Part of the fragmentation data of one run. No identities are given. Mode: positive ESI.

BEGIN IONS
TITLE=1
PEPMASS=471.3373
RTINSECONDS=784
83.0862 4
104.9748 4
104.9924 12
119.0056 4
133.0264 4
145.0820 3
152.9826 4
165.0945 3
215.1681 3
219.1407 3
221.0425 3
237.1081 2
293.9540 3
310.3147 3
332.8100 3
383.2756 2
396.3294 2
399.2158 3
426.3457 3
431.3398 2
451.3970 3
468.3655 3
468.5408 5
468.8135 3
469.0880 3
469.2820 3
469.3487 3
471.3394 100
END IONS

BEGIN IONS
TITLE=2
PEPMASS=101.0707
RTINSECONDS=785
98.0052 12
101.0709 100
END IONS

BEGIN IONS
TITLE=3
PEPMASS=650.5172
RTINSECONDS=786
163.0960 13
192.1193 11
219.1608 32
266.1032 10
310.1463 30
317.2183 10
324.1534 20
336.1612 12
339.1986 10
349.1669 19
353.1972 30
366.2038 37
367.2102 25
380.2276 12
572.4574 10
590.4531 35
591.4633 24
615.4687 14
630.4944 15
631.4868 16
632.5026 100
633.5091 35
634.4974 11
647.3825 15
647.4291 46
647.5006 32
648.4124 21
648.4988 36
END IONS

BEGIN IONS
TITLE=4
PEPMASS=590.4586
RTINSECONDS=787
202.1259 5
292.2646 8
294.1053 4
294.2352 4
310.3105 6
348.2569 8
352.2523 4
366.2710 7
574.4262 30
575.4305 14
576.4424 5
587.5483 100
588.3792 4
588.5462 40
590.4579 77
END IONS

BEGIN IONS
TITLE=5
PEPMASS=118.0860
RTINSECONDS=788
76.9340 5
118.0855 100
END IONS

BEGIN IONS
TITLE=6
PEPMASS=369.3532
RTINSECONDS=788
81.0725 36
105.0704 31
107.0836 45
109.1030 55
119.0876 30
121.0998 76
123.1109 22
135.1156 100
137.1283 37
147.1165 70
148.1233 36
153.0435 24
161.1296 26
164.0017 31
175.1431 55
183.0450 23
185.1315 22
188.1597 25
191.1776 61
195.1698 25
201.1646 26
203.9613 30
215.1745 24
229.1970 52
263.0801 28
286.9977 24
349.7647 30
367.2093 36
END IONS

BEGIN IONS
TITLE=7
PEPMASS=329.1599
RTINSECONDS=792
90.9783 9
149.0581 8
166.0690 13
177.1606 11
183.0947 9
192.8734 11
234.8938 9
235.8895 7
236.8947 11
237.8920 7
239.2333 8
245.8781 7
263.2363 9
263.8878 32
264.2710 11
264.8886 13
271.2262 14
280.0914 8
281.9001 8
282.2728 10
286.8994 8
293.2462 9
327.1582 9
327.2108 15
327.2501 10
327.2796 11
327.3066 9
329.1568 100
END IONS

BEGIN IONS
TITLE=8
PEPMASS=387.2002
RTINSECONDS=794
85.0666 8
94.0363 7
153.1284 8
162.1133 9
211.1787 7
231.1347 5
239.9978 6
281.1528 6
283.1490 5
293.9484 6
325.1660 5
333.1526 6
335.2226 6
337.7971 7
341.1893 21
342.1957 6
346.9512 6
361.1050 7
364.2385 10
365.1901 6
373.2653 6
374.7404 10
376.2256 6
382.1778 5
384.8300 6
385.2178 7
385.2536 52
387.2001 100
END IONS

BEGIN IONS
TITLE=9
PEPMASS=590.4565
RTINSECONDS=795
294.1126 12
295.1169 3
308.1270 11
309.1268 3
322.1384 3
348.2534 2
350.1702 5
364.1939 3
365.1806 3
366.2702 4
378.2029 4
392.2218 6
393.2325 3
406.2395 4
420.2551 7
448.2830 4
476.3154 4
504.3561 3
518.3576 3
572.4629 3
574.4243 13
575.4332 8
576.4470 4
587.4458 3
587.5482 58
588.5475 24
588.8930 3
590.4544 100
END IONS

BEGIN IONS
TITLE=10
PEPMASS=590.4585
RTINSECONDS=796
267.1298 3
280.0909 3
294.1131 18
295.1166 9
308.1299 18
309.1314 6
322.1457 6
348.2543 5
350.1750 4
364.1944 3
366.2798 3
378.2088 7
379.2005 3
392.2206 5
393.2251 4
406.2349 9
407.2354 3
420.2556 4
434.2698 5
448.2870 5
462.3031 4
476.3158 3
574.4290 9
575.4276 5
576.4420 4
587.5465 36
588.5541 14
590.4581 100
END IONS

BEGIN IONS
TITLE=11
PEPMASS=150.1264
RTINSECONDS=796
98.0719 5
116.9664 6
124.9647 5
132.1005 11
135.0908 11
150.1284 100
END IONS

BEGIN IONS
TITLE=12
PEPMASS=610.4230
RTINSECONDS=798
87.0448 6
165.0904 29
166.0905 4
204.1023 59
205.1069 9
284.1245 5
306.1515 6
310.3085 6
337.1649 17
338.1678 8
362.1758 14
390.2080 5
393.2515 4
458.2656 5
459.2747 5
460.2913 5
526.3333 8
527.3271 5
528.3392 6
536.4236 6
564.4323 7
595.4182 5
607.3218 6
607.4512 17
608.4716 5
608.5510 9
608.7366 9
610.4258 100
END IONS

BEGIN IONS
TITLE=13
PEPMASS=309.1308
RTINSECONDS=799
91.0547 9
97.0675 6
107.0863 6
114.0938 6
142.0869 3
145.0098 5
153.9224 5
209.2498 7
265.0859 5
268.2594 4
270.2794 14
295.1130 7
306.9421 3
309.1306 100
END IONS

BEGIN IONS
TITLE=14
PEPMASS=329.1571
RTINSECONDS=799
116.9662 11
119.9577 8
153.1300 7
158.9632 11
160.9712 10
162.9070 8
167.0373 8
169.0660 8
218.8668 8
232.8532 8
240.8727 11
243.1071 12
244.8807 7
245.8795 13
253.9046 11
255.9178 9
258.8818 13
262.8917 8
263.8886 29
264.8956 10
281.9038 13
283.1531 14
286.1516 8
297.3724 11
298.1861 10
305.9976 10
327.1581 9
329.1561 100
END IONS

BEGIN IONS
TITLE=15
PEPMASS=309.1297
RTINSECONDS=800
82.9434 5
121.1004 7
181.0489 5
238.1172 5
242.9267 6
270.2788 6
274.9791 5
307.1525 5
307.1910 6
307.2678 3
309.1307 100
END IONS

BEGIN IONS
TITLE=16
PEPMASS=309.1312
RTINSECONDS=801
86.9377 7
115.9611 8
150.9314 6
151.1434 4
153.1659 8
159.1195 10
163.1118 6
184.8901 7
206.1510 6
219.2034 4
221.2217 8
224.2667 5
226.0848 8
241.9733 5
248.2418 7
261.2178 7
263.2118 5
268.2932 5
270.2511 9
270.2712 11
291.2717 6
294.0110 6
307.1586 18
307.2023 18
307.2713 6
309.1324 100
END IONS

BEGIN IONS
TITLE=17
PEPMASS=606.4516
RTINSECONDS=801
142.9379 11
160.0771 7
194.0779 4
220.1759 4
254.1248 11
268.0979 14
272.1908 5
293.1175 6
296.1290 10
327.0789 9
339.1366 5
389.7758 4
449.8456 5
495.2629 5
526.3365 8
561.3396 5
561.4255 12
562.4203 7
563.4315 40
564.4422 20
578.3826 4
578.4588 18
579.4585 17
591.4329 5
603.4065 52
603.4893 8
604.4189 24
606.4488 100
END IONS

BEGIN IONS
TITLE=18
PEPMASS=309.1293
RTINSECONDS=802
139.9871 8
177.1642 9
195.0687 5
249.2647 9
251.0761 4
292.2643 5
307.1071 11
307.1396 5
307.1915 6
307.2259 4
307.2600 10
309.1302 100
END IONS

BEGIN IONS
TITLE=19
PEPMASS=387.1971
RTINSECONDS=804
143.0029 4
177.0081 5
186.9715 4
190.1306 20
193.1164 4
209.8714 3
237.0993 4
252.9982 4
263.2370 5
283.1784 6
304.3085 4
318.9760 9
323.9619 4
339.3476 8
340.3641 5
357.6715 7
369.7813 6
385.2156 7
385.2565 49
385.2930 11
387.1983 100
END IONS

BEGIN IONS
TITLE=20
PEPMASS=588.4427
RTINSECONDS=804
175.1510 6
177.0555 10
267.1193 7
279.1283 8
293.1100 10
294.1080 8
295.1162 8
307.1265 9
308.1286 10
308.2928 13
309.1330 13
336.3274 13
348.2613 12
349.2635 6
353.3458 6
460.2884 8
499.2913 6
502.3025 6
503.3217 8
530.3557 6
573.4158 7
574.4303 24
576.4373 20
577.4362 9
585.4958 8
586.5005 9
586.5325 11
588.4429 100
END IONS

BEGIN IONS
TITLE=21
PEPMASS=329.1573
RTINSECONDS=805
117.0549 8
117.9602 7
141.1646 7
229.1899 6
235.8983 9
236.8893 6
245.8854 4
245.9681 5
263.8880 11
264.1912 9
264.8531 3
271.9174 5
281.8989 5
285.9700 3
286.3125 5
306.9119 5
313.2715 5
327.2139 14
329.1589 100
END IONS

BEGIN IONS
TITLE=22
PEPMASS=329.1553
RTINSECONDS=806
77.0045 5
118.9667 11
120.0549 5
159.9621 4
190.9004 5
194.9997 8
204.8876 4
212.8781 5
226.1863 4
230.8909 7
236.8900 4
239.8778 5
240.2638 3
253.9119 5
263.8862 9
280.9073 5
281.8883 8
283.1318 3
284.8897 6
286.9081 6
300.1566 6
305.1293 5
313.2847 5
324.0563 5
327.1416 4
327.1705 4
327.2224 4
329.1563 100
END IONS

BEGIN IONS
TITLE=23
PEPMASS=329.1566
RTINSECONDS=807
113.0634 5
128.9606 6
151.0589 6
167.0735 8
173.0824 5
185.0185 6
195.1427 4
210.8872 6
235.8932 11
239.1725 6
246.8997 6
247.1365 5
254.9078 4
259.0021 4
259.9427 3
263.8855 13
264.8997 4
265.8902 4
281.8987 10
282.9069 6
283.1514 7
284.1615 5
287.9124 5
302.0864 5
327.1364 11
327.2462 6
327.3325 4
329.1552 100
END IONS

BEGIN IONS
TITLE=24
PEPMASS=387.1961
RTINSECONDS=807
91.0546 4
130.9933 4
184.8930 6
227.1773 5
293.9738 5
298.3152 4
337.2651 4
341.1860 7
349.2758 5
362.4105 3
384.7205 5
385.2503 33
385.2912 15
387.1985 100
END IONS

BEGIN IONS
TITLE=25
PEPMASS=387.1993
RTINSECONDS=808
117.0704 7
132.1062 7
135.1137 7
198.0813 6
204.8231 8
215.0254 8
260.2397 6
269.0930 7
283.1513 8
309.2797 8
320.8592 7
341.1927 18
347.1613 9
370.1436 7
383.9795 12
384.9384 7
385.1350 7
385.2156 6
385.2559 66
385.3570 4
387.1995 100
END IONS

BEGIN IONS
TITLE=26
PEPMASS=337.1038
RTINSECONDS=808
80.9455 7
98.0985 16
101.0694 19
106.9563 8
116.9703 8
132.9802 13
163.0076 14
169.0181 6
177.1618 8
179.1037 8
191.1766 15
193.0255 6
200.1550 11
201.0053 6
209.0817 12
245.0551 7
250.1906 8
252.9864 7
268.1345 12
271.2981 10
277.1659 13
289.1991 11
293.0887 10
317.1359 14
317.3054 12
335.1177 8
335.2024 27
337.1058 100
END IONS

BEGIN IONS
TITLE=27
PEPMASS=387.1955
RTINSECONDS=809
108.0519 6
114.0905 2
177.1574 5
186.9610 3
199.8847 7
209.0346 4
227.0825 3
256.0566 4
283.1473 5
311.1995 5
321.1399 3
323.9923 6
339.2129 3
339.3567 3
341.1583 4
341.2019 18
344.2901 4
383.1531 3
385.1518 8
385.1928 4
385.2526 37
385.3189 9
387.1982 100
END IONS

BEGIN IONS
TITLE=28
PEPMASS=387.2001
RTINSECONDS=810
138.1255 4
161.1378 4
165.1710 8
169.1238 6
173.0205 4
199.1379 4
200.1986 5
206.1106 6
295.1860 4
304.3062 3
321.0375 4
326.9989 4
338.6502 3
339.3486 9
344.1208 6
353.2688 5
364.9940 4
365.8294 4
368.2046 5
384.3725 3
385.1887 7
385.2609 67
385.3081 6
385.3620 5
387.2013 100
END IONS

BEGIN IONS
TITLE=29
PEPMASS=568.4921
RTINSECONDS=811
76.0413 18
95.0853 4
135.1176 8
149.1347 4
233.2269 7
251.2350 24
280.2572 5
282.2762 12
283.2812 4
299.2941 5
310.3106 11
326.2695 100
327.2352 4
327.2720 19
328.2751 5
344.2830 30
345.2829 8
565.5709 16
566.4290 7
566.5575 7
568.4955 53
END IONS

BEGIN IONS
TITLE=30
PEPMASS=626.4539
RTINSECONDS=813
137.1339 5
151.0782 6
156.0862 4
173.0860 4
177.0929 4
186.0891 7
189.1103 4
201.1139 25
202.1207 9
216.1380 100
217.1451 40
218.1200 4
409.3054 10
424.2284 4
567.4899 4
623.0352 11
623.4631 4
624.4908 6
626.4551 27
END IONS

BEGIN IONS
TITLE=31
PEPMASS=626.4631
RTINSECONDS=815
87.0456 9
117.0929 7
123.1121 5
145.0873 8
163.1463 7
172.0725 9
186.0902 6
188.1181 7
201.1140 55
202.1209 8
216.1382 100
217.1394 11
218.1473 8
258.1556 7
310.1400 9
350.1716 7
366.1989 10
409.3047 16
410.3076 7
470.3943 7
560.5164 7
614.7632 6
623.0010 7
623.0307 8
623.4819 8
624.3719 6
624.4295 9
626.4558 35
END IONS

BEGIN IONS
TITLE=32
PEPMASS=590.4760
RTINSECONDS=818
187.0994 3
188.1064 5
202.0200 2
202.1198 6
216.1325 2
217.1440 3
245.2322 3
278.1035 3
295.1194 4
308.1220 4
310.3100 2
336.2471 2
348.2592 4
352.2499 2
366.2717 2
378.1886 2
407.2469 4
419.3948 2
524.4030 2
548.4086 7
576.4475 34
577.4418 10
587.5106 11
587.5469 23
588.3870 5
588.4610 2
588.5460 16
590.4763 100
END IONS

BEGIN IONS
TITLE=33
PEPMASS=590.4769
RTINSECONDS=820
149.0869 4
202.1200 18
206.0627 4
290.1634 5
294.1103 5
308.1294 6
334.2349 7
348.2462 10
366.2656 8
402.3105 4
434.2701 5
530.4009 6
533.3773 7
534.3906 6
572.4409 5
574.4216 6
575.4308 11
576.4421 92
577.4406 18
587.4442 7
587.5053 10
587.5469 45
588.3871 7
588.4482 7
588.5060 10
588.5529 25
588.8901 7
590.4695 100
END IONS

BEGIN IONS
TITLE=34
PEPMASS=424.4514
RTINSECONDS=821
74.9544 1
80.9463 2
88.0792 2
115.9614 1
149.1358 2
165.0912 2
182.1202 1
195.0683 1
200.2004 8
205.1244 2
213.0780 2
214.2171 2
223.1165 1
237.1144 2
239.1524 1
259.1753 1
326.7607 1
357.0798 2
360.1638 2
361.1743 2
375.3917 3
380.3108 2
383.2534 2
394.0332 2
420.1790 2
422.2946 3
422.3445 2
424.4537 100
END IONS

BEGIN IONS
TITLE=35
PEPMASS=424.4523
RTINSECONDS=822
116.0574 2
144.1307 1
172.1732 1
191.1736 1
192.9787 1
193.0103 1
200.2010 5
203.8614 1
215.2176 2
216.9189 1
221.1957 2
233.1641 2
255.1008 2
257.2694 1
299.3112 2
312.3212 1
340.3574 2
369.2526 1
377.3222 1
382.9954 1
386.2558 1
406.0753 1
406.1277 2
422.2336 2
422.3409 2
422.4043 1
422.8556 2
424.4503 100
END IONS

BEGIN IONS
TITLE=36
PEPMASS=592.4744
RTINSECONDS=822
188.1052 7
189.1074 4
202.1208 11
203.1233 3
204.0170 7
216.1388 4
217.1474 4
295.1149 6
308.1277 4
334.2423 5
348.2454 4
366.2680 5
548.4205 7
576.3696 6
576.4418 73
577.4443 32
578.4454 9
589.3510 4
590.4741 67
592.4733 100
END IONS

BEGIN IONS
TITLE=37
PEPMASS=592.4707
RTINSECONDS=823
188.1060 8
202.1225 9
204.0151 9
216.1349 4
310.3047 5
334.2338 7
366.2616 4
548.4102 7
576.4407 90
577.4445 32
578.4446 11
589.3730 6
590.4744 55
592.4766 100
END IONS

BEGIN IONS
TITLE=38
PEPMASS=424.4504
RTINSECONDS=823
149.1340 2
165.1002 1
172.1699 1
177.1670 1
185.0482 1
196.1257 1
200.2008 2
219.1298 1
227.8199 2
228.2227 1
256.2624 1
258.8977 1
293.8056 2
309.0978 1
324.2310 1
327.3418 1
338.2410 1
350.2951 1
360.2608 1
370.7283 2
380.9993 1
381.7382 1
383.2068 2
384.0730 1
387.2929 1
422.2378 1
422.3427 1
424.4493 100
END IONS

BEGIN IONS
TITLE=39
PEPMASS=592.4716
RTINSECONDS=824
174.0911 4
188.1031 3
202.1219 14
217.1482 6
294.1093 3
310.3080 5
548.4154 8
549.4018 3
576.4423 77
577.4439 34
578.4416 5
589.3671 3
589.5154 3
590.4754 46
592.4712 100
END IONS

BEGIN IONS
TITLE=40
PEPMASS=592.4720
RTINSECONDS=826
202.1230 14
203.1264 3
216.1349 5
217.1434 3
308.1296 3
310.1414 3
310.3117 4
548.4184 6
549.4088 3
576.4415 58
577.4474 25
578.4487 4
590.4715 18
592.4725 100
END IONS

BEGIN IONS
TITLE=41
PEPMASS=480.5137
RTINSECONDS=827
99.0804 2
117.1039 1
161.9812 1
197.1078 1
205.0097 2
210.2281 1
219.0673 1
227.2099 1
228.2328 6
228.9963 1
229.2352 2
256.2615 4
257.2641 1
258.2678 1
267.0689 2
282.1967 1
282.2837 2
284.3064 2
386.1716 1
433.7268 1
437.3307 1
446.7256 1
463.3401 1
474.3339 1
478.2068 1
478.4294 1
478.4958 13
480.5158 100
END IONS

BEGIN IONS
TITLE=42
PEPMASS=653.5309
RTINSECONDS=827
108.0709 2
137.1093 2
138.9115 2
166.1284 2
177.1451 2
186.1265 3
203.1307 4
210.0717 4
215.1435 2
234.1788 2
259.8490 2
291.2180 2
313.2039 2
353.2720 2
422.4976 2
455.3137 2
460.0706 2
468.3049 2
539.3512 3
542.3798 2
607.4722 2
632.4600 2
632.4985 2
650.4712 2
651.2528 2
651.5842 9
651.9750 2
653.5328 100
END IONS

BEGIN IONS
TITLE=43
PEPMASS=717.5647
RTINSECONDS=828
81.0333 2
87.0438 2
99.0816 2
206.1420 2
229.1376 3
287.6935 2
308.3006 2
332.1970 2
379.2804 2
391.2172 2
419.2463 2
470.8071 2
482.0565 2
489.3187 2
513.0221 2
524.3410 3
537.3464 3
563.0786 2
653.5291 2
677.0560 3
697.5480 2
713.0703 2
714.5026 2
714.6017 2
714.7191 2
715.1440 2
715.5482 3
717.5635 100
END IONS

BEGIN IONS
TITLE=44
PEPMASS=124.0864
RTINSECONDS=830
123.0525 1
123.0905 13
123.9629 2
124.0404 2
124.0867 100
END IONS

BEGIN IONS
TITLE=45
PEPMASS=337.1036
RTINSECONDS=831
97.0980 8
195.0608 5
196.1245 8
198.9417 9
235.1333 5
279.1228 10
291.2455 8
296.9768 12
315.1277 5
319.2455 4
333.9612 6
335.1233 5
335.2159 15
335.2749 8
337.1053 100
END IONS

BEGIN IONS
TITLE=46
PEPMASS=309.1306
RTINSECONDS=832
225.1470 3
250.0983 6
250.1429 6
268.0403 8
270.2859 7
302.8909 7
307.1906 9
309.1288 100
END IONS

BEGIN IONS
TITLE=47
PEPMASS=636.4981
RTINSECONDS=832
149.0937 5
164.9218 2
190.0861 3
235.1618 4
240.1436 2
281.1440 2
309.1309 2
322.1430 4
325.1659 3
364.1931 4
414.3347 4
473.3843 2
495.3329 2
518.3359 2
559.3000 2
562.4802 2
572.4453 2
590.4572 8
591.4631 3
633.1068 2
633.4885 11
633.5666 2
633.6157 4
633.7824 2
634.4092 12
634.4531 14
634.5430 3
636.4987 100
END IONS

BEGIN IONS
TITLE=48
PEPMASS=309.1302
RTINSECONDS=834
99.0492 5
125.1265 11
227.0869 6
240.9674 5
264.1090 6
271.1497 6
284.0342 6
309.1296 100
END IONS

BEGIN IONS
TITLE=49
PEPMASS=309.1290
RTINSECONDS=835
82.9453 9
125.1321 8
153.0549 4
222.1433 8
240.8532 9
247.1518 9
248.1380 7
249.0898 6
268.9825 10
279.0109 12
290.1712 6
307.1245 8
307.1939 16
309.1310 100
END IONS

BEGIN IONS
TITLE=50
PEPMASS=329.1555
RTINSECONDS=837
80.9448 6
90.9762 6
105.0313 5
130.9976 6
138.0672 12
148.9602 10
191.0265 6
197.0948 7
210.8837 5
222.8657 10
236.8897 5
245.8792 7
256.9800 6
261.1050 5
261.1429 8
263.8855 17
273.1500 12
281.8966 6
283.1203 9
283.1419 9
286.3113 8
286.9129 6
286.9900 9
288.2716 6
293.2137 6
313.2837 4
327.2735 7
329.1564 100
END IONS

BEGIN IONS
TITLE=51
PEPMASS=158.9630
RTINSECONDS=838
90.9770 100
115.0465 17
135.9691 11
END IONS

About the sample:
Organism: Mus musculus
Mass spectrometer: Bruker impact HD (Q-TOF)
Preparation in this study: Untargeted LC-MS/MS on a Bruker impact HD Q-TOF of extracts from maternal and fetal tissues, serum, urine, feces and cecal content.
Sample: time: embryonic day 17.5; material: feces
Project: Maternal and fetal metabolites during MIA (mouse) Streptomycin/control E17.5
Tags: microbiome, fetomaternal, pregnancy, antibiotics
